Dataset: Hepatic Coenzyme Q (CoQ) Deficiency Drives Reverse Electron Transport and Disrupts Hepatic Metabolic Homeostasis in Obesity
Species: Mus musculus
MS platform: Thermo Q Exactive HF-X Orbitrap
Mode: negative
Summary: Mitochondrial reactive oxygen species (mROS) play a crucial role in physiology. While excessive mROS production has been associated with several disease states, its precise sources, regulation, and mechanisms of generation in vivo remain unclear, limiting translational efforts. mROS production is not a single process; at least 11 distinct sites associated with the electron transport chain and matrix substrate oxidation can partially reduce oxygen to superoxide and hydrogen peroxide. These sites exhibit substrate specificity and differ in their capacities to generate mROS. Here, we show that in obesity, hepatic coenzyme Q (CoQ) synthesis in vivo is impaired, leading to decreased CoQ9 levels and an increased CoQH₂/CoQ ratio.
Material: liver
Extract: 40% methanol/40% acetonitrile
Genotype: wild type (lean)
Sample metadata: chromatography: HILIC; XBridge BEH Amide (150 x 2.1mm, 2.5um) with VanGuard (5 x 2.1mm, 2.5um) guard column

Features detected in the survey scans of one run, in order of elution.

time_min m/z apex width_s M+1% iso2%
6.00 146.908 2.7e4 5 - -
6.00 135.929 2.3e4 17 - -
6.00 248.847 1.9e4 17 - -
6.02 125.899 1.8e5 19 - -
6.02 127.897 1.1e5 17 - -
6.02 396.983 7.8e4 20 - -
6.02 278.929 6.9e4 11 - -
6.02 157.872 5.5e4 4 - -
6.02 272.970 3.9e4 13 - -
6.02 376.964 3.5e4 11 - -
6.02 474.941 3.0e4 5 - -
6.02 458.909 2.9e4 7 - -
6.02 452.950 2.7e4 8 - -
6.02 472.970 2.5e4 4 - -
6.02 217.061 2.5e4 17 - -
6.02 334.896 2.5e4 7 - -
6.02 207.927 1.8e4 5 - -
6.05 180.924 1.9e5 8 - -
6.05 127.051 8.3e4 7 - -
6.05 178.816 6.2e4 16 - -
6.05 160.949 6.0e4 10 - -
6.05 116.960 3.1e4 8 - -
6.05 278.987 3.0e4 15 - -
6.05 202.027 2.9e4 25 - -
6.05 270.935 1.5e4 12 - -
6.07 225.796 1.4e5 15 - -
6.07 76.970 1.1e5 7 - -
6.07 124.008 8.2e4 37 - -
6.07 187.098 5.0e4 8 - -
6.07 354.973 4.3e4 16 - -
6.07 144.067 4.2e4 8 - -
6.07 360.932 3.7e4 10 - -
6.07 236.919 3.6e4 8 - -
6.07 158.996 3.5e4 11 - -
6.07 478.986 3.0e4 16 - -
6.07 318.922 2.5e4 11 - -
6.07 159.869 2.1e4 15 - -
6.07 132.897 1.8e4 8 - -
6.07 202.988 1.8e4 17 - -
6.07 224.993 1.8e4 17 - -
6.07 442.936 1.7e4 10 - -
6.07 217.063 1.6e4 11 - -
6.07 134.780 1.6e4 13 - -
6.07 134.923 1.6e4 15 - -
6.07 163.908 1.5e4 13 - -
6.09 155.874 1.5e5 16 - -
6.09 262.955 7.2e4 15 - -
6.09 176.818 5.1e4 16 - -
6.09 144.976 3.9e4 10 - -
6.09 344.959 3.6e4 13 - -
6.09 180.942 3.4e4 7 - -
6.09 220.887 1.9e4 11 - -
6.09 205.833 1.8e4 15 - -
6.09 138.971 1.7e4 13 - -
6.09 400.925 1.6e4 13 - -
6.09 137.072 1.5e4 13 - -
6.09 378.934 1.5e4 10 - -
6.09 134.951 1.5e4 13 - -
6.11 142.996 7.4e4 45 - -
6.11 95.980 3.8e4 16 - -
6.11 408.091 3.6e4 7 - -
6.11 338.942 3.0e4 13 - -
6.11 254.961 2.1e4 13 - -
6.11 174.955 2.1e4 10 - -
6.11 96.977 2.1e4 15 - -
6.11 204.914 2.0e4 12 - -
6.11 180.813 1.8e4 16 - -
6.14 220.945 4.6e4 15 - -
6.14 302.948 2.7e4 13 - -
6.14 302.891 2.4e4 10 - -
6.14 436.976 2.3e4 15 - -
6.14 332.982 2.3e4 12 - -
6.14 180.935 2.3e4 15 - -
6.14 420.945 2.1e4 12 - -
6.14 384.894 1.6e4 12 - -
6.16 227.794 3.2e4 15 - -
6.16 266.002 2.7e4 5 - -
6.16 286.917 2.5e4 12 - -
6.16 205.990 1.9e4 5 - -
6.18 190.016 1.4e5 7 - -
6.18 131.035 1.1e5 10 - -
6.18 143.916 8.5e4 10 - -
6.18 150.034 6.0e4 6 - -
6.18 180.943 2.6e4 6 - -
6.18 110.008 2.1e4 7 - -
6.18 148.005 1.9e4 7 - -
6.20 76.970 1.1e5 11 - -
6.20 374.993 8.9e4 16 - -
6.20 182.922 4.4e4 15 - -
6.20 85.030 4.3e4 31 - -
6.20 100.969 3.8e4 6 - -
6.20 195.051 3.4e4 17 - -
6.20 228.039 3.3e4 5 - -
6.20 147.093 1.9e4 18 - -
6.20 112.986 1.9e4 17 - -
6.20 111.009 1.8e4 15 - -
6.20 240.964 1.7e4 9 - -
6.20 203.853 1.7e4 15 - -
6.20 117.019 1.7e4 16 - -
6.20 173.009 1.6e4 8 - -
